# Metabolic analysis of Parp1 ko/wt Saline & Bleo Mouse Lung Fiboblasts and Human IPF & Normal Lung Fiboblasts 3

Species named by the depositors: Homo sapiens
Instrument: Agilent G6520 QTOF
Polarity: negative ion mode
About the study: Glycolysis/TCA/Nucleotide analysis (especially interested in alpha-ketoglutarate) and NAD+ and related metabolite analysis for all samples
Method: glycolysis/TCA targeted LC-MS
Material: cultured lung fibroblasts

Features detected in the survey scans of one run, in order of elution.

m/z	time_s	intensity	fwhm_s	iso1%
989.002	6	6.2e2	6	-
707.995	6	6.2e2	8	-
305.249	7	1.0e3	30	-
194.908	8	1.2e3	6	-
897.011	10	1.0e3	4	-
271.085	13	9.6e2	13	-
187.100	13	6.4e2	14	-
194.905	14	1.0e3	9	-
1046.013	14	8.0e2	8	-
223.017	14	5.8e2	6	-
269.245	15	8.8e2	37	-
258.922	16	8.3e2	9	-
151.051	16	8.1e2	10	-
340.995	16	7.4e2	20	-
709.940	16	7.2e2	16	-
176.986	17	1.3e3	8	-
692.977	17	5.9e2	19	-
152.933	18	9.0e2	42	-
968.983	19	6.4e2	16	-
210.929	20	8.9e2	8	-
174.991	22	8.9e2	8	-
269.248	23	9.8e2	8	-
999.021	23	8.1e2	24	-
417.073	24	8.4e2	20	-
128.034	25	1.2e3	46	-
347.007	25	7.8e2	8	-
223.021	25	6.6e2	15	-
262.057	25	5.6e2	17	-
263.054	27	1.1e3	13	-
258.919	27	1.0e3	26	-
210.933	27	8.5e2	18	-
209.069	29	6.5e2	17	-
1046.005	30	9.6e2	41	-
113.021	30	8.1e2	29	-
151.050	31	8.6e2	9	-
469.944	31	6.3e2	33	-
330.916	31	6.3e2	22	-
242.178	32	7.1e2	12	-
199.166	32	6.4e2	6	-
232.923	33	6.2e2	22	-
725.514	34	5.7e2	16	-
593.976	38	9.2e2	28	-
423.090	38	6.2e2	22	-
329.090	39	6.0e2	15	-
194.907	40	1.3e3	24	-
305.016	40	1.3e3	52	-
223.019	40	8.9e2	5	-
312.905	40	6.3e2	24	-
263.050	41	1.1e3	18	-
199.168	41	6.5e2	15	-
311.169	42	1.0e3	41	-
211.063	42	6.2e2	57	-
129.093	43	8.0e2	8	-
232.927	43	7.0e2	12	-
121.033	44	1.4e3	32	-
897.015	44	1.3e3	12	-
976.003	44	1.2e3	7	-
960.990	44	6.9e2	11	-
952.016	44	5.9e2	5	-
387.011	44	5.8e2	8	-
263.054	45	1.2e3	10	-
999.015	45	9.8e2	73	-
989.021	45	5.8e2	12	-
151.053	46	1.5e3	12	-
1008.004	46	1.3e3	65	-
347.011	46	1.0e3	18	-
937.961	46	7.8e2	8	-
299.001	46	7.6e2	23	-
883.998	46	7.3e2	11	-
968.998	46	7.0e2	38	-
994.028	46	6.3e2	19	-
984.996	46	6.2e2	7	-
1010.015	46	5.8e2	19	-
194.903	47	1.1e3	16	-
128.036	47	1.0e3	6	-
316.059	47	6.7e2	8	-
171.100	48	9.8e2	46	-
249.973	48	5.9e2	45	-
150.933	49	1.1e3	27	-
152.929	51	8.5e2	12	-
1010.020	51	5.7e2	60	-
279.232	52	6.5e2	16	-
469.942	55	8.1e2	52	-
603.955	55	7.4e2	10	-
303.231	55	6.0e2	13	-
796.026	57	9.5e2	12	-
250.038	57	8.7e2	33	-
199.170	57	6.5e2	13	-
152.933	58	1.0e3	13	-
242.178	58	6.7e2	7	-
209.068	58	6.2e2	33	-
92.927	59	7.5e2	49	-
271.084	60	8.8e2	52	-
1034.980	60	5.9e2	8	-
284.267	62	1.5e3	89	-
796.019	62	1.0e3	23	-
235.177	62	1.0e3	35	-
325.015	62	7.0e2	6	-
387.016	62	7.0e2	20	-
242.212	62	5.7e2	5	-
176.988	63	1.2e3	60	-
210.931	63	1.1e3	71	-
757.977	63	8.2e2	44	-
113.020	63	6.4e2	23	-
339.029	63	5.6e2	29	-
417.071	65	9.6e2	22	-
269.246	65	9.2e2	67	-
142.019	65	7.1e2	67	-
116.928	65	7.0e2	18	-
262.061	65	6.8e2	37	-
1005.006	65	6.6e2	52	-
380.992	65	6.6e2	20	-
225.082	65	6.1e2	8	-
305.249	65	6.0e2	27	-
603.959	66	8.6e2	48	-
208.070	68	1.3e3	25	-
262.063	69	7.7e2	35	-
194.906	70	1.3e3	40	-
449.091	70	7.0e2	10	-
423.095	70	6.6e2	24	-
136.931	70	6.3e2	11	-
286.101	70	5.8e2	11	-
242.173	71	7.2e2	12	-
263.053	72	1.4e3	26	-
347.011	72	1.0e3	26	-
968.994	73	5.8e2	16	-
116.072	74	5.6e2	42	-
258.921	75	1.2e3	17	-
121.035	75	1.1e3	8	-
435.083	76	9.1e2	36	-
780.031	77	1.0e3	16	-
897.019	77	9.4e2	65	-
174.990	77	7.9e2	24	-
312.909	77	5.8e2	22	-
235.181	78	8.8e2	27	-
265.147	80	5.8e2	13	-
724.490	81	6.6e2	22	-
311.167	82	1.2e3	41	-
199.170	82	6.6e2	10	-
177.039	83	9.2e2	34	-
225.081	83	6.9e2	27	-
271.082	83	6.6e2	12	-
232.922	84	8.1e2	34	-
303.232	84	7.1e2	17	-
232.925	85	7.5e2	18	-
152.933	85	5.6e2	5	-
305.017	86	8.8e2	21	-
118.975	86	5.8e2	9	-
171.134	87	1.5e3	9	-
135.894	87	7.9e2	79	-
858.974	87	5.8e2	52	-
347.011	88	6.9e2	11	-
94.924	88	6.2e2	5	-
263.053	89	1.1e3	29	-
897.025	89	5.8e2	8	-
116.927	91	7.8e2	31	-
258.922	92	1.3e3	18	-
209.068	93	9.9e2	10	-
250.040	93	5.8e2	15	-
151.052	96	7.7e2	16	-
969.000	96	6.7e2	16	-
593.974	96	6.6e2	34	-
481.962	96	5.7e2	23	-
417.075	97	9.4e2	36	-
152.934	97	7.7e2	11	-
211.067	97	6.6e2	16	-
286.103	97	6.1e2	18	-
208.070	98	1.4e3	22	-
258.918	98	9.9e2	13	-
299.001	99	1.0e3	16	-
150.933	99	9.9e2	24	-
305.016	99	8.4e2	6	-
305.247	99	6.2e2	26	-
347.008	100	7.5e2	18	-
709.939	100	6.2e2	60	-
935.966	100	5.6e2	8	-
128.034	101	1.3e3	61	-
1046.005	102	9.0e2	55	-
695.308	102	8.8e2	11	-
313.077	102	8.2e2	7	-
311.171	102	7.7e2	12	-
671.266	103	1.0e3	9	-
165.041	103	8.8e2	8	-
239.059	104	1.1e3	7	-
235.179	105	1.3e3	18	-
223.024	105	1.2e3	11	-
239.157	105	1.0e3	7	-
262.061	105	7.6e2	35	-
208.070	106	1.3e3	16	-
271.083	107	7.7e2	18	-
183.003	107	7.6e2	12	-
764.511	107	7.0e2	4	-
176.986	108	1.4e3	19	-
116.970	108	1.1e3	9	-
177.042	108	8.2e2	19	-
445.194	109	8.6e2	11	-
299.007	109	7.5e2	12	-
195.809	110	1.2e3	13	-
232.925	110	7.5e2	6	-
211.063	110	6.9e2	28	-
388.132	110	6.8e2	10	-
210.934	111	1.1e3	10	-
339.033	112	9.5e2	7	-
209.067	112	6.9e2	16	-
225.077	113	6.9e2	20	-
423.100	113	6.6e2	10	-
199.804	113	5.6e2	12	-
263.094	114	1.1e3	23	-
174.955	114	5.8e2	15	-
197.807	115	1.0e3	5	-
1080.011	115	6.3e2	87	-
645.125	117	7.4e2	9	-
789.545	117	6.1e2	8	-
279.232	117	6.0e2	7	-
554.344	118	1.5e3	23	30
582.368	118	8.9e2	21	-
740.513	118	8.1e2	26	-
721.146	118	6.8e2	6	-
421.146	119	1.6e3	10	-
554.338	119	1.5e3	27	29
530.298	119	1.3e3	13	-
822.568	119	1.2e3	10	-
580.357	119	1.2e3	28	-
739.537	119	8.3e2	9	-
558.323	119	8.2e2	24	48
870.598	119	6.5e2	10	-
869.180	119	5.9e2	15	-
734.534	120	9.7e2	28	-
765.537	120	9.3e2	4	-
738.527	120	9.2e2	17	-
778.547	120	8.5e2	7	-
166.042	121	1.5e3	39	-
556.320	121	1.1e3	25	-
793.167	121	7.9e2	19	-
552.331	121	5.8e2	22	-
734.539	122	8.3e2	12	-
116.072	122	5.6e2	42	-
149.010	123	1.6e3	7	-
818.306	123	1.5e3	17	41
1031.014	123	1.3e3	50	-
769.524	123	9.0e2	42	-
675.507	123	8.1e2	19	-
192.957	123	6.7e2	16	-
449.171	123	6.5e2	9	-
699.520	124	1.1e3	18	51
624.550	124	9.2e2	8	-
702.556	124	8.5e2	8	-
832.592	124	8.2e2	8	-
158.126	124	6.6e2	14	-
839.561	124	6.2e2	28	-
852.593	124	6.0e2	8	-
701.534	125	1.4e3	23	-
594.509	125	1.3e3	24	-
417.319	125	1.2e3	21	34
600.507	125	1.2e3	30	-
776.571	125	1.1e3	17	-
651.515	125	9.6e2	18	-
602.667	125	8.2e2	27	53
727.546	125	7.2e2	16	-
399.309	125	6.8e2	12	-
867.186	125	6.7e2	26	-
736.529	125	6.4e2	19	-
673.501	125	6.3e2	9	-
728.552	125	5.7e2	8	-
241.057	126	1.4e3	14	-
653.533	126	1.4e3	20	-
789.567	126	1.1e3	9	-
759.568	126	9.2e2	21	55
187.103	126	7.4e2	20	-
779.567	126	7.0e2	17	-
576.489	126	6.7e2	28	-
298.047	126	6.5e2	19	-
284.208	126	6.4e2	9	-
601.497	126	5.7e2	10	-
741.516	126	5.6e2	15	-
726.546	126	5.6e2	15	-
821.587	127	1.6e3	18	-
679.541	127	1.2e3	4	-
838.556	127	1.1e3	29	-
537.506	127	1.1e3	29	-
389.289	127	9.8e2	24	-
677.524	127	9.1e2	17	-
871.674	127	8.8e2	17	-
582.509	127	7.7e2	25	-
848.612	127	7.4e2	16	-
571.464	127	7.1e2	12	-
770.541	127	7.0e2	25	-
892.604	127	5.9e2	23	-
348.274	127	5.9e2	29	-
284.204	127	5.7e2	12	-
401.324	127	5.6e2	18	-
832.601	128	1.1e3	16	-
373.292	128	9.5e2	14	-
135.043	128	9.3e2	8	-
601.508	128	6.8e2	16	-
823.568	128	6.0e2	16	-
909.053	128	5.7e2	17	-
847.623	129	1.3e3	19	-
225.027	129	1.1e3	28	-
193.054	129	1.1e3	27	-
864.573	129	1.1e3	29	-
776.558	129	1.1e3	27	-
805.580	129	1.1e3	29	-
186.973	129	8.3e2	18	-
780.547	129	8.2e2	10	-
176.985	129	7.6e2	5	-
765.544	130	1.3e3	20	-
167.039	130	1.1e3	17	-
815.555	130	1.1e3	27	-
221.154	130	9.6e2	36	-
387.022	130	6.5e2	8	-
775.581	130	5.9e2	13	-
654.553	131	1.4e3	31	-
598.524	131	1.3e3	20	-
725.528	131	1.1e3	25	-
130.087	131	9.3e2	31	-
558.463	131	9.1e2	33	-
824.572	131	7.0e2	23	-
828.568	131	6.4e2	23	-
687.545	131	5.7e2	14	-
560.466	131	5.6e2	7	-
778.558	132	1.5e3	19	33
822.579	132	1.3e3	22	-
678.589	132	1.2e3	22	-
437.287	132	9.7e2	22	-
802.566	132	9.6e2	31	56
373.296	132	9.5e2	18	-
625.510	132	9.1e2	14	-
777.569	132	7.5e2	24	-
449.171	132	7.4e2	9	-
568.491	132	7.3e2	25	-
865.576	132	6.7e2	22	-
708.628	132	6.7e2	7	-
894.618	132	6.7e2	17	-
698.578	132	5.7e2	15	-
806.573	133	1.5e3	20	-
656.567	133	1.2e3	40	-
830.585	133	1.1e3	28	46
699.509	133	9.5e2	19	-
668.575	133	8.8e2	35	-
269.246	133	8.3e2	10	-
770.531	133	6.3e2	12	-
744.557	133	6.3e2	10	-
833.607	133	5.8e2	10	-
317.096	133	5.6e2	17	-
336.324	134	1.3e3	24	-
646.612	134	1.0e3	23	-
544.450	134	8.8e2	29	-
780.535	134	8.4e2	33	-
738.526	134	7.8e2	13	-
371.065	134	7.7e2	10	-
655.551	134	7.6e2	24	-
445.364	134	7.3e2	20	-
199.168	134	7.1e2	25	-
568.495	134	6.9e2	12	-
313.292	134	6.3e2	17	-
698.561	134	6.1e2	15	-
735.539	134	5.6e2	11	-
239.237	134	5.6e2	12	-
171.101	135	1.1e3	113	-
644.597	135	7.8e2	20	-
848.621	135	6.5e2	8	-
241.148	135	5.9e2	6	-
590.492	135	5.7e2	5	-
151.051	136	1.2e3	7	-
183.002	137	6.5e2	8	-
142.019	137	6.3e2	27	-
302.064	138	9.5e2	19	-
174.990	138	7.4e2	8	-
187.099	138	7.2e2	18	-
415.301	138	7.1e2	20	-
767.517	139	1.2e3	9	-
218.030	139	7.1e2	18	-
806.582	139	6.2e2	8	-
223.180	139	6.2e2	8	-
647.615	139	6.0e2	20	-
802.578	140	7.2e2	9	-
389.292	140	6.5e2	15	-
681.572	141	1.1e3	13	-
125.039	141	1.0e3	11	-
823.570	141	6.5e2	5	-
186.113	141	6.4e2	37	-
305.024	142	1.2e3	24	-
127.049	142	7.9e2	23	-
469.946	142	6.1e2	12	-
727.540	142	5.9e2	13	-
219.174	143	1.6e3	29	-
293.052	143	7.3e2	32	-
208.069	143	6.7e2	16	-
373.290	143	6.2e2	6	-
225.154	144	5.9e2	19	-
305.243	145	9.6e2	10	-
347.009	145	6.7e2	15	-
445.370	145	6.0e2	10	-
223.176	145	5.8e2	13	-
388.819	145	5.8e2	15	-
231.095	146	6.3e2	8	-
125.045	147	1.1e3	5	-
371.065	147	6.8e2	7	-
423.140	148	8.9e2	21	-
